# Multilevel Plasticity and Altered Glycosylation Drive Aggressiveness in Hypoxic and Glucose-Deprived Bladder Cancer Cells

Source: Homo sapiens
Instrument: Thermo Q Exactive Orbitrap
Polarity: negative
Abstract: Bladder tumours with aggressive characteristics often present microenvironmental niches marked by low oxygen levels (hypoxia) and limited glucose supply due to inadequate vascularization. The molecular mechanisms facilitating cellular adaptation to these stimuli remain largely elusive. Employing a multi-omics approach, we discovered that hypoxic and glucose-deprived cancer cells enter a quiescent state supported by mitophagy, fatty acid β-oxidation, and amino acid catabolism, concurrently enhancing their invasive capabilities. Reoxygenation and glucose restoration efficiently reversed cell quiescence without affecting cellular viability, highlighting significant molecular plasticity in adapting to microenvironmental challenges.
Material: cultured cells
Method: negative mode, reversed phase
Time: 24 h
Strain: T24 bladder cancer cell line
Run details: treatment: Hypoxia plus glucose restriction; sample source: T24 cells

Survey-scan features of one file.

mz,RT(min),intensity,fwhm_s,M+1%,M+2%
343.895,0.70,2.6e5,4,-,-
235.961,0.70,1.9e5,7,-,-
164.947,0.72,5.3e5,6,-,-
265.951,0.72,5.0e5,4,-,-
122.987,0.72,3.9e5,8,-,-
325.907,0.72,3.7e5,5,-,-
199.070,0.72,2.6e5,5,-,-
218.970,0.72,2.5e5,7,-,-
546.841,0.74,4.4e5,5,-,-
322.905,0.74,4.3e5,5,-,-
478.854,0.74,4.1e5,5,-,-
338.879,0.74,2.8e5,5,-,-
222.050,0.74,1.9e5,5,-,-
113.980,0.76,5.7e5,5,-,-
173.104,0.76,4.1e5,7,-,-
342.878,0.76,3.9e5,5,-,-
270.892,0.76,3.6e5,5,-,-
154.062,0.78,3.5e5,9,-,-
347.943,0.81,4.4e5,5,-,-
136.862,0.81,3.6e5,5,-,-
221.060,0.81,2.9e5,8,-,-
445.054,0.81,1.8e5,6,-,-
241.060,0.81,1.7e5,15,-,-
217.048,0.82,5.3e5,5,-,-
303.961,0.82,5.2e5,5,-,-
348.773,0.82,4.5e5,3,-,-
195.739,0.82,4.4e5,11,-,-
323.964,0.82,4.2e5,5,-,-
118.050,0.82,4.2e5,5,-,-
195.051,0.82,4.2e5,5,-,-
236.866,0.82,4.2e5,6,-,-
392.803,0.82,4.0e5,7,-,-
277.034,0.82,3.9e5,7,-,-
154.027,0.82,3.8e5,6,-,-
406.779,0.82,3.6e5,5,-,-
248.864,0.82,3.4e5,5,-,-
290.815,0.82,3.3e5,5,-,-
273.972,0.82,3.2e5,6,-,-
259.971,0.82,3.1e5,7,-,-
390.806,0.82,2.8e5,10,-,-
339.938,0.82,2.7e5,5,-,-
331.056,0.82,2.7e5,7,-,-
270.912,0.82,2.4e5,5,-,-
337.995,0.82,2.3e5,8,-,-
293.902,0.82,2.0e5,7,-,-
309.949,0.82,2.0e5,6,-,-
334.929,0.82,1.8e5,10,-,-
277.929,0.82,1.7e5,6,-,-
112.958,0.82,1.3e5,8,-,-
172.899,0.84,5.8e5,11,-,-
720.063,0.84,5.8e5,4,-,-
363.983,0.84,5.7e5,7,-,-
230.858,0.84,5.7e5,8,-,-
348.821,0.84,5.6e5,11,-,-
229.012,0.84,5.4e5,15,-,-
407.947,0.84,4.2e5,6,-,-
259.023,0.84,4.1e5,15,-,-
408.777,0.84,3.8e5,7,-,-
401.939,0.84,3.8e5,5,-,-
216.881,0.84,3.7e5,10,-,-
250.861,0.84,3.6e5,12,-,-
350.818,0.84,3.6e5,11,-,-
243.966,0.84,2.8e5,5,-,-
245.044,0.84,2.6e5,10,-,-
219.970,0.84,2.5e5,11,-,-
613.141,0.84,2.4e5,6,-,-
333.060,0.84,2.4e5,15,-,-
235.942,0.84,2.3e5,26,-,-
503.130,0.84,2.3e5,13,-,-
195.838,0.84,2.3e5,6,-,-
348.945,0.84,2.1e5,12,-,-
371.949,0.84,1.8e5,5,-,-
230.008,0.84,1.7e5,5,-,-
355.902,0.84,1.6e5,11,-,-
197.882,0.86,5.7e5,12,-,-
197.839,0.86,4.1e5,8,-,-
261.806,0.86,3.1e5,8,-,-
138.914,0.86,2.7e5,12,-,-
199.880,0.86,2.7e5,15,-,-
197.836,0.88,5.3e5,7,-,-
185.993,0.88,5.3e5,6,-,-
223.832,0.88,5.3e5,7,-,-
252.974,0.88,5.0e5,6,-,-
197.731,0.88,4.7e5,12,-,-
462.005,0.88,3.7e5,4,-,-
190.973,0.88,3.6e5,5,-,-
197.775,0.88,3.4e5,8,-,-
197.823,0.88,3.4e5,10,-,-
197.782,0.88,2.8e5,9,-,-
199.835,0.88,2.6e5,9,-,-
410.822,0.88,2.5e5,10,-,-
380.002,0.88,2.5e5,7,-,-
247.995,0.88,2.5e5,7,-,-
319.812,0.88,2.4e5,9,-,-
240.052,0.88,2.4e5,6,-,-
321.051,0.88,2.2e5,5,-,-
96.965,0.88,2.2e5,8,-,-
197.790,0.88,1.9e5,13,-,-
268.077,0.88,1.7e5,5,-,-
199.820,0.88,1.5e5,8,-,-
321.809,0.88,1.2e5,6,-,-
197.779,0.90,4.9e5,12,-,-
197.820,0.90,4.4e5,12,-,-
282.799,0.90,3.9e5,10,-,-
202.910,0.90,2.9e5,18,-,-
292.859,0.90,2.7e5,11,-,-
199.777,0.90,2.4e5,5,-,-
138.920,0.90,2.2e5,23,-,-
343.996,0.90,2.2e5,9,-,-
456.848,0.90,2.2e5,9,-,-
338.761,0.90,1.8e5,14,-,-
267.982,0.90,1.5e5,11,-,-
218.801,0.90,1.5e5,12,-,-
160.864,0.90,1.4e5,16,-,-
314.049,0.90,1.2e5,10,-,-
258.874,0.90,1.0e5,5,-,-
130.888,0.93,5.3e5,12,-,-
128.891,0.93,5.2e5,11,-,-
148.863,0.93,5.1e5,12,-,-
192.881,0.93,5.0e5,9,-,-
352.862,0.93,4.9e5,10,-,-
146.982,0.93,4.6e5,11,-,-
394.847,0.93,4.3e5,11,-,-
266.826,0.93,4.0e5,9,-,-
326.830,0.93,3.8e5,9,-,-
228.852,0.93,3.8e5,16,-,-
280.802,0.93,3.4e5,13,-,-
256.877,0.93,3.3e5,12,-,-
330.880,0.93,3.1e5,10,-,-
306.825,0.93,2.9e5,14,-,-
434.866,0.93,2.9e5,12,-,-
195.798,0.93,2.7e5,11,-,-
404.803,0.93,2.7e5,9,-,-
262.785,0.93,2.4e5,12,-,-
230.849,0.93,2.3e5,16,-,-
220.798,0.93,2.3e5,12,-,-
204.825,0.93,2.1e5,15,-,-
340.758,0.93,2.0e5,9,-,-
192.890,0.93,1.9e5,11,-,-
302.784,0.93,1.8e5,15,-,-
226.837,0.93,1.8e5,11,-,-
402.759,0.93,1.7e5,11,-,-
214.892,0.93,1.6e5,11,-,-
260.788,0.93,1.6e5,9,-,-
279.805,0.93,1.5e5,6,-,-
210.864,0.93,1.5e5,9,-,-
148.891,0.93,1.5e5,8,-,-
202.828,0.93,1.4e5,9,-,-
268.823,0.93,1.3e5,9,-,-
300.050,0.93,1.3e5,8,-,-
264.829,0.95,4.4e5,9,-,-
252.906,0.95,4.4e5,11,-,-
342.802,0.95,4.2e5,10,-,-
286.840,0.95,3.9e5,11,-,-
125.000,0.95,3.8e5,5,-,-
98.973,0.95,3.7e5,16,-,-
344.799,0.95,3.3e5,11,-,-
292.924,0.95,3.2e5,9,-,-
187.001,0.95,3.0e5,5,-,-
270.868,0.95,2.6e5,8,-,-
166.969,0.95,2.5e5,8,-,-
190.892,0.95,2.5e5,9,-,-
412.883,0.95,2.4e5,10,-,-
388.831,0.95,2.3e5,8,-,-
129.018,0.95,2.1e5,14,-,-
328.827,0.95,2.1e5,9,-,-
130.957,0.95,2.1e5,10,-,-
283.846,0.95,2.1e5,8,-,-
138.954,0.95,1.4e5,10,-,-
288.808,0.95,1.2e5,24,-,-
386.785,0.95,1.0e5,8,-,-
314.897,0.97,4.5e5,9,-,-
87.008,0.97,3.9e5,13,-,-
284.834,0.97,3.7e5,10,-,-
162.831,0.97,3.2e5,13,-,-
142.974,0.97,3.1e5,16,-,-
606.076,0.97,3.0e5,10,-,-
330.871,0.97,2.3e5,9,-,-
254.882,0.97,2.3e5,9,-,-
252.893,0.97,2.2e5,10,-,-
312.950,0.97,2.0e5,14,-,-
162.894,0.97,1.9e5,17,-,-
221.903,0.97,1.5e5,13,-,-
324.785,0.97,1.3e5,9,-,-
276.864,0.97,1.1e5,6,-,-
322.789,0.97,1.1e5,11,-,-
98.955,0.99,5.7e5,11,-,-
336.879,0.99,5.5e5,8,-,-
186.856,0.99,5.5e5,19,-,-
274.879,0.99,4.6e5,9,-,-
174.915,0.99,4.5e5,16,-,-
156.915,0.99,4.2e5,11,-,-
232.893,0.99,2.9e5,10,-,-
290.852,0.99,2.3e5,9,-,-
265.996,0.99,2.3e5,11,-,-
296.860,0.99,2.1e5,8,-,-
161.045,0.99,2.1e5,8,-,-
268.862,0.99,2.0e5,9,-,-
198.908,0.99,1.8e5,8,-,-
244.815,0.99,1.8e5,12,-,-
170.893,0.99,1.7e5,11,-,-
276.875,0.99,1.7e5,8,-,-
208.983,0.99,1.7e5,10,-,-
308.813,0.99,1.5e5,6,-,-
234.860,0.99,1.4e5,11,-,-
336.869,0.99,1.3e5,6,-,-
238.901,0.99,1.3e5,6,-,-
160.851,0.99,1.3e5,13,-,-
218.915,0.99,1.2e5,9,-,-
352.852,0.99,1.1e5,5,-,-
330.862,0.99,1.1e5,6,-,-
116.071,0.99,1.1e5,11,-,-
286.831,0.99,1.0e5,8,-,-
312.834,0.99,9.9e4,8,-,-
164.828,0.99,8.6e4,6,-,-
184.870,0.99,7.7e4,18,-,-
254.873,0.99,7.7e4,8,-,-
216.910,1.01,5.6e5,8,-,-
215.886,1.01,5.3e5,9,23,-
164.947,1.01,3.4e5,13,-,-
162.833,1.01,3.2e5,11,-,-
306.816,1.01,2.5e5,10,-,-
253.862,1.01,1.7e5,14,-,-
114.055,1.01,1.6e5,11,-,-
290.843,1.01,1.6e5,11,-,-
206.861,1.01,1.3e5,24,-,-
228.843,1.01,1.3e5,9,-,-
212.878,1.01,1.2e5,8,-,-
194.928,1.01,1.0e5,9,-,-
98.963,1.01,9.7e4,8,-,-
156.895,1.03,4.6e5,27,-,-
121.943,1.03,3.9e5,13,-,-
197.800,1.03,3.5e5,8,-,-
174.947,1.03,3.1e5,13,-,-
188.853,1.03,1.8e5,18,-,-
181.938,1.03,1.7e5,14,-,-
140.917,1.03,1.6e5,25,-,-
142.951,1.03,1.5e5,22,-,-
244.825,1.03,1.4e5,19,-,-
130.087,1.03,1.3e5,11,-,-
174.905,1.03,1.3e5,15,-,-
236.857,1.03,1.2e5,6,-,-
185.869,1.03,9.5e4,10,-,-
294.872,1.03,9.2e4,14,-,-
231.024,1.03,8.4e4,9,-,-
140.953,1.05,4.2e5,18,-,-
155.026,1.05,3.7e5,13,-,-
256.823,1.05,2.4e5,10,-,-
258.820,1.05,2.0e5,14,-,-
218.896,1.05,1.6e5,19,-,-
125.883,1.05,1.0e5,48,-,-
358.973,1.05,9.1e4,6,-,-
170.946,1.07,2.7e5,61,-,-
253.827,1.07,2.2e5,10,-,-
251.864,1.07,1.8e5,14,-,-
179.056,1.07,1.6e5,23,-,-
171.889,1.07,1.5e5,17,-,-
173.885,1.07,1.3e5,10,-,-
261.814,1.07,1.2e5,21,-,-
246.812,1.07,1.1e5,9,-,-
218.932,1.07,9.6e4,20,-,-
118.930,1.07,7.9e4,14,-,-
181.947,1.09,2.7e5,19,-,-
220.854,1.09,2.4e5,54,-,-
255.234,1.09,1.5e5,12,-,-
238.881,1.09,1.0e5,13,-,-
246.822,1.09,8.4e4,10,-,-
158.892,1.09,8.4e4,12,-,-
233.889,1.09,7.4e4,10,-,-
260.817,1.09,6.9e4,10,-,-
104.953,1.12,3.6e5,17,-,-
169.874,1.12,1.9e5,34,-,-
221.825,1.12,1.6e5,17,-,-
222.850,1.12,1.4e5,46,-,-
223.822,1.12,1.0e5,13,-,-
127.881,1.12,1.0e5,44,-,-
303.922,1.12,8.6e4,10,-,-
221.926,1.12,8.4e4,9,-,-
183.835,1.12,7.9e4,8,-,-
214.033,1.12,7.4e4,8,-,-
224.883,1.12,7.0e4,9,-,-
256.851,1.12,6.9e4,10,-,-
312.814,1.12,6.8e4,6,-,-
186.930,1.12,6.5e4,13,-,-
181.839,1.14,5.3e5,14,-,-
165.843,1.14,4.8e5,13,-,-
211.831,1.14,4.5e5,17,-,-
228.065,1.14,2.9e5,19,-,-
206.840,1.14,2.6e5,13,-,-
208.837,1.14,2.1e5,13,-,-
203.869,1.14,1.4e5,12,-,-
195.887,1.14,1.3e5,14,-,-
156.948,1.14,1.2e5,55,-,-
198.888,1.14,1.2e5,17,-,-
222.886,1.14,1.2e5,13,-,-
270.912,1.14,1.0e5,13,-,-
155.867,1.14,1.0e5,26,-,-
222.916,1.14,1.0e5,10,-,-
305.808,1.14,8.9e4,8,-,-
223.840,1.14,8.6e4,29,-,-
210.834,1.14,8.5e4,12,-,-
232.945,1.14,7.7e4,8,-,-
231.864,1.16,4.6e5,12,-,-
221.843,1.16,4.4e5,14,-,-
143.883,1.16,3.0e5,17,-,-
169.907,1.16,2.6e5,14,-,-
254.854,1.16,1.6e5,17,-,-
312.740,1.16,1.6e5,10,-,-
233.861,1.16,1.5e5,13,-,-
175.849,1.16,1.1e5,13,-,-
248.910,1.16,1.1e5,54,-,-
120.898,1.16,9.8e4,42,-,-
299.852,1.16,9.6e4,8,-,-
171.904,1.16,8.7e4,9,-,-
208.941,1.16,7.2e4,8,-,-
279.767,1.16,6.9e4,7,-,-
217.851,1.16,6.4e4,9,-,-
225.829,1.16,6.2e4,8,-,-
216.899,1.18,2.5e5,18,-,-
185.878,1.18,1.5e5,14,-,-
181.900,1.18,1.2e5,14,-,-
128.959,1.18,1.0e5,56,-,-
205.850,1.18,9.9e4,9,-,-
316.733,1.18,8.1e4,8,-,-
191.868,1.20,2.7e5,14,-,-
171.871,1.20,1.6e5,47,-,-
289.796,1.20,1.5e5,9,-,-
129.867,1.20,1.4e5,15,-,-
299.825,1.20,1.1e5,5,-,-
247.859,1.20,8.1e4,10,-,-
312.856,1.20,8.1e4,5,-,-
247.924,1.20,8.0e4,5,-,-
332.797,1.20,6.9e4,8,-,-
326.905,1.20,6.2e4,6,-,-
265.852,1.22,5.5e5,13,-,-
235.927,1.22,4.7e5,10,-,-
225.898,1.22,4.7e5,10,-,-
184.944,1.22,4.4e5,19,-,-
267.849,1.22,3.8e5,44,-,-
213.897,1.22,2.8e5,14,-,-
219.863,1.22,2.5e5,15,-,-
145.880,1.22,2.0e5,15,-,-
314.737,1.22,1.9e5,10,-,-
212.939,1.22,1.7e5,18,-,-
232.915,1.22,1.7e5,26,-,-
152.904,1.22,1.6e5,57,-,-
213.873,1.22,1.4e5,15,-,-
241.884,1.22,1.4e5,13,-,-
308.770,1.22,1.3e5,15,-,-
309.880,1.22,1.2e5,9,-,-
300.830,1.22,1.1e5,9,-,-
75.008,1.22,8.8e4,67,-,-
291.875,1.22,8.4e4,9,-,-
231.855,1.22,8.4e4,10,-,-
268.825,1.22,7.9e4,10,-,-
137.909,1.22,7.8e4,12,-,-
188.874,1.22,7.5e4,8,-,-
183.914,1.22,7.4e4,6,-,-
342.826,1.22,7.3e4,8,-,-
123.008,1.22,7.3e4,47,-,-
375.845,1.22,6.9e4,5,-,-
263.890,1.22,6.3e4,8,-,-
224.827,1.25,3.5e5,12,-,-
227.895,1.25,1.4e5,13,-,-
153.912,1.25,1.4e5,40,-,-
226.824,1.25,1.3e5,31,-,-
198.937,1.25,9.0e4,6,-,-
277.878,1.25,8.7e4,8,-,-
316.802,1.25,8.3e4,6,-,-
180.912,1.25,7.7e4,12,-,-
324.860,1.25,7.2e4,5,-,-
195.898,1.25,7.2e4,8,-,-
317.832,1.25,6.8e4,12,-,-
290.804,1.25,6.1e4,5,-,-
496.946,1.27,1.5e5,5,-,-
524.941,1.27,1.4e5,5,-,-
161.856,1.27,1.3e5,25,-,-
183.887,1.27,9.2e4,12,-,-
540.056,1.29,5.4e5,4,-,-
148.043,1.29,5.0e5,4,-,-
404.055,1.29,4.7e5,4,-,-
273.901,1.29,4.7e5,5,-,-
239.913,1.29,4.7e5,4,-,-
148.980,1.29,4.4e5,5,-,-
240.051,1.29,3.8e5,5,-,-
129.019,1.29,3.6e5,4,-,-
363.036,1.29,3.5e5,5,-,-
217.884,1.29,3.5e5,6,-,-
290.875,1.29,3.5e5,4,-,-
210.959,1.29,3.3e5,5,-,-
344.034,1.29,3.3e5,4,-,-
169.899,1.29,3.2e5,5,-,-
144.959,1.29,3.1e5,6,-,-
604.072,1.29,3.0e5,4,-,-
211.894,1.29,2.4e5,5,-,-
205.952,1.29,2.3e5,8,-,-
130.050,1.29,2.2e5,4,-,-
240.921,1.29,2.1e5,5,-,-
380.001,1.29,2.0e5,4,-,-
171.896,1.29,1.5e5,5,-,-
